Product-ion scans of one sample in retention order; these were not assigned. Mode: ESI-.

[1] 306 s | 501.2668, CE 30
DOMINANT [>50%]:
342.2110 457.2462
MAJOR [15-50%]:
457.2234

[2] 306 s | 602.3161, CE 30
DOMINANT [>50%]:
558.2701 558.2834 584.3250

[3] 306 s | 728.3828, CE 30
DOMINANT [>50%]:
728.3858
MINOR [4-15%]:
684.3449 710.3749
TRACE [<4%]:
265.1360

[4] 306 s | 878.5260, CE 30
DOMINANT [>50%]:
265.1486
MAJOR [15-50%]:
878.5349
MINOR [4-15%]:
61.9876 268.2090

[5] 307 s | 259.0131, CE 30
DOMINANT [>50%]:
214.9201

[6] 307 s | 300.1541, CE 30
DOMINANT [>50%]:
94.0296 273.1473
MAJOR [15-50%]:
197.1453 223.1074
MINOR [4-15%]:
61.9876

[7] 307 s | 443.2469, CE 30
DOMINANT [>50%]:
443.2313

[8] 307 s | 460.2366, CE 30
DOMINANT [>50%]:
372.1926
MAJOR [15-50%]:
158.0933 398.2006

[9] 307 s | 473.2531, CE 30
DOMINANT [>50%]:
146.0456 300.1901 429.2920 473.2483
MAJOR [15-50%]:
429.2329

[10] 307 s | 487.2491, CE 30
DOMINANT [>50%]:
457.2407
MAJOR [15-50%]:
215.1174 443.2705 457.2253
MINOR [4-15%]:
88.0372 342.2238 443.2336 469.2454
TRACE [<4%]:
127.0509

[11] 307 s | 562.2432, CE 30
DOMINANT [>50%]:
61.9880

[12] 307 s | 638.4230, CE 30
DOMINANT [>50%]:
638.4257

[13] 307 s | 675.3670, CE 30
DOMINANT [>50%]:
612.3736
MAJOR [15-50%]:
61.9882 675.3677
MINOR [4-15%]:
631.2967
TRACE [<4%]:
427.2712

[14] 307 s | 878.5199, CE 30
DOMINANT [>50%]:
878.5239
MAJOR [15-50%]:
265.1471

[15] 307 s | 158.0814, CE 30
DOMINANT [>50%]:
61.9915
MAJOR [15-50%]:
61.9849

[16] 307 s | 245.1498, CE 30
DOMINANT [>50%]:
74.0263 116.9497

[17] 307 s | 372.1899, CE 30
DOMINANT [>50%]:
144.0771
MAJOR [15-50%]:
61.9869 130.0878 354.1803

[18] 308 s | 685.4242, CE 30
DOMINANT [>50%]:
685.4208
MAJOR [15-50%]:
655.4167
TRACE [<4%]:
667.3622

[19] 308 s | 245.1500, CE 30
DOMINANT [>50%]:
116.9481 222.0881 223.9690 224.1944 224.7930 228.7665 229.1669
MAJOR [15-50%]:
139.0687 222.8867 224.9961 225.9559

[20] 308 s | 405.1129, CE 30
DOMINANT [>50%]:
111.0178
MAJOR [15-50%]:
301.1438 317.1543
MINOR [4-15%]:
59.0140 110.0244 164.0329 287.1347

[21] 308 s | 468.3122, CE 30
DOMINANT [>50%]:
61.9890
MAJOR [15-50%]:
468.3167
MINOR [4-15%]:
225.1571 242.1512
TRACE [<4%]:
111.0210 205.9825 252.0273

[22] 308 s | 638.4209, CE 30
DOMINANT [>50%]:
638.4210
MINOR [4-15%]:
638.3026

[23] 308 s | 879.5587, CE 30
DOMINANT [>50%]:
879.5699
TRACE [<4%]:
265.1478

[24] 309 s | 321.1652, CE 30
DOMINANT [>50%]:
60.9931 74.0262 126.0915 156.0653
MAJOR [15-50%]:
100.0157 101.0237 185.0871 197.1351 229.1242
MINOR [4-15%]:
57.0387 215.1467

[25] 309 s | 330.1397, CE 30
DOMINANT [>50%]:
83.0270 99.0152 131.0812 170.0970 183.1069 195.0906 212.1060
MAJOR [15-50%]:
42.0004 112.0420 154.0928 173.0952

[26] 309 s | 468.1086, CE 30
DOMINANT [>50%]:
61.9885
MINOR [4-15%]:
205.9889 206.0030 242.1581

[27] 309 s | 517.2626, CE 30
DOMINANT [>50%]:
473.2343 517.2629

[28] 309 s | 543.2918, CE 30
DOMINANT [>50%]:
455.2248 455.2396 481.2269 499.2369 499.2613 499.3334 543.2993

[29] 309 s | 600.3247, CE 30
DOMINANT [>50%]:
556.3055 600.3242
MAJOR [15-50%]:
556.3674
MINOR [4-15%]:
556.2819

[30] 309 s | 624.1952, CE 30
DOMINANT [>50%]:
249.0533

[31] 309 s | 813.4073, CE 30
DOMINANT [>50%]:
813.4095
TRACE [<4%]:
769.4067

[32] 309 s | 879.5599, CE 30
DOMINANT [>50%]:
879.5686
MINOR [4-15%]:
879.4457 879.4844

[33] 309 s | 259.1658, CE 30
DOMINANT [>50%]:
258.9247

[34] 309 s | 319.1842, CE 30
DOMINANT [>50%]:
201.1224
MAJOR [15-50%]:
59.0156 183.1119 183.1510
MINOR [4-15%]:
74.0238 157.1393 245.1456
TRACE [<4%]:
139.0587

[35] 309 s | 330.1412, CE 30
DOMINANT [>50%]:
131.0824 170.0911
MAJOR [15-50%]:
142.0993 195.0880 198.0944
MINOR [4-15%]:
42.0008 61.9868 99.0171 169.1020

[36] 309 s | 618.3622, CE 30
DOMINANT [>50%]:
618.3577
MINOR [4-15%]:
211.0253 494.2180 588.3028

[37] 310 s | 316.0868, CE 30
DOMINANT [>50%]:
61.9884
TRACE [<4%]:
198.1172

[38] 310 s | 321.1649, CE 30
DOMINANT [>50%]:
60.9929 74.0255 156.0641 229.1138
MAJOR [15-50%]:
100.0175 101.0259 200.0907
MINOR [4-15%]:
59.0109 126.0904 141.1024 167.0834 185.0862 201.1219

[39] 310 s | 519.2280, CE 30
DOMINANT [>50%]:
265.1479
MAJOR [15-50%]:
456.3152
MINOR [4-15%]:
61.9904 489.2114

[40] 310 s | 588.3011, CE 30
DOMINANT [>50%]:
544.2721 588.3069
MAJOR [15-50%]:
500.2512

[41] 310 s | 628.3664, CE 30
DOMINANT [>50%]:
628.3751
MAJOR [15-50%]:
584.3444
MINOR [4-15%]:
371.1839 443.2696 444.2806 515.3203 584.3682

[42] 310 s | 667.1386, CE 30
DOMINANT [>50%]:
667.1441
MINOR [4-15%]:
343.0370 629.3879

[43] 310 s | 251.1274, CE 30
DOMINANT [>50%]:
61.9906

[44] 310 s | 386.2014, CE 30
DOMINANT [>50%]:
88.0413 142.9845 144.0776
MAJOR [15-50%]:
61.9875 127.0479

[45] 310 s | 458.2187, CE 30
DOMINANT [>50%]:
197.0935 398.2064
MAJOR [15-50%]:
197.0810 337.1936
MINOR [4-15%]:
184.1049 212.1030 341.1827

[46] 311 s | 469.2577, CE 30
DOMINANT [>50%]:
61.9890 227.1471

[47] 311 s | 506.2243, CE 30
DOMINANT [>50%]:
354.2135 462.2026 506.2263
MAJOR [15-50%]:
415.2159 442.2290
MINOR [4-15%]:
164.0346 171.0731 354.2449 432.2055 442.1491 462.1925 476.2270 491.2153

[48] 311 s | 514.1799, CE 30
DOMINANT [>50%]:
272.1317 514.1813
MAJOR [15-50%]:
254.1186 329.1661 329.1860 386.1920 399.2372 479.2220
MINOR [4-15%]:
146.1026 201.0976 214.1527 284.1333 386.2173 479.2527

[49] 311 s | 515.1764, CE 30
DOMINANT [>50%]:
515.1781
MINOR [4-15%]:
253.0892 471.2389
TRACE [<4%]:
261.0764 272.1328 273.1314 387.2072 497.0424

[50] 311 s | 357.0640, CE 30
DOMINANT [>50%]:
303.0367 321.0344
MAJOR [15-50%]:
59.0132 277.0275
MINOR [4-15%]:
145.0942

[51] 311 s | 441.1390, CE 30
DOMINANT [>50%]:
441.1385
MAJOR [15-50%]:
279.0836 351.1026 381.0999 381.1214
MINOR [4-15%]:
113.0230 179.0584 381.1505
TRACE [<4%]:
143.0385

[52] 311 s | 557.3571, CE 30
DOMINANT [>50%]:
513.3351
MAJOR [15-50%]:
557.3601
MINOR [4-15%]:
513.2438 513.3624

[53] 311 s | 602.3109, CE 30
DOMINANT [>50%]:
558.3006 602.3182
MINOR [4-15%]:
572.2935

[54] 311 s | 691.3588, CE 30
DOMINANT [>50%]:
628.3445 628.3796 691.3495
MAJOR [15-50%]:
61.9884

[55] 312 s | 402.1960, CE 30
DOMINANT [>50%]:
324.1317 358.1673 402.2001
MAJOR [15-50%]:
61.9877 158.9701 240.9564 257.1699

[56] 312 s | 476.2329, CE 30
DOMINANT [>50%]:
372.1878 402.1988
MAJOR [15-50%]:
384.1884 432.1953 432.2158 446.2273 476.2309
MINOR [4-15%]:
144.0776 174.0849 315.1576 328.1944 345.1840 354.2079 375.1689 375.1987 414.1894 414.2169 446.1979 446.2675
TRACE [<4%]:
244.1253 288.1651

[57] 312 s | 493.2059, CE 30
DOMINANT [>50%]:
493.2100
MAJOR [15-50%]:
61.9872 463.1679 463.1875

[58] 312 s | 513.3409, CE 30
DOMINANT [>50%]:
398.2108 469.2055 483.2501
MAJOR [15-50%]:
145.0971

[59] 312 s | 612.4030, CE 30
DOMINANT [>50%]:
612.4089
MINOR [4-15%]:
499.3320
TRACE [<4%]:
427.2732

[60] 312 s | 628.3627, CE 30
DOMINANT [>50%]:
628.3621
MINOR [4-15%]:
443.2641 458.3033 515.3270 584.3036
TRACE [<4%]:
584.3664

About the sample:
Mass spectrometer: ABI Sciex 6600 TripleTOF
Run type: pooled QC
Method: HILIC, negative mode
Sample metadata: sample source: holobiont; chromatography: HILIC; ACQUITY UPLC BEH Amide (100 x 2.1mm,1.7um); material: Holobiont
Study: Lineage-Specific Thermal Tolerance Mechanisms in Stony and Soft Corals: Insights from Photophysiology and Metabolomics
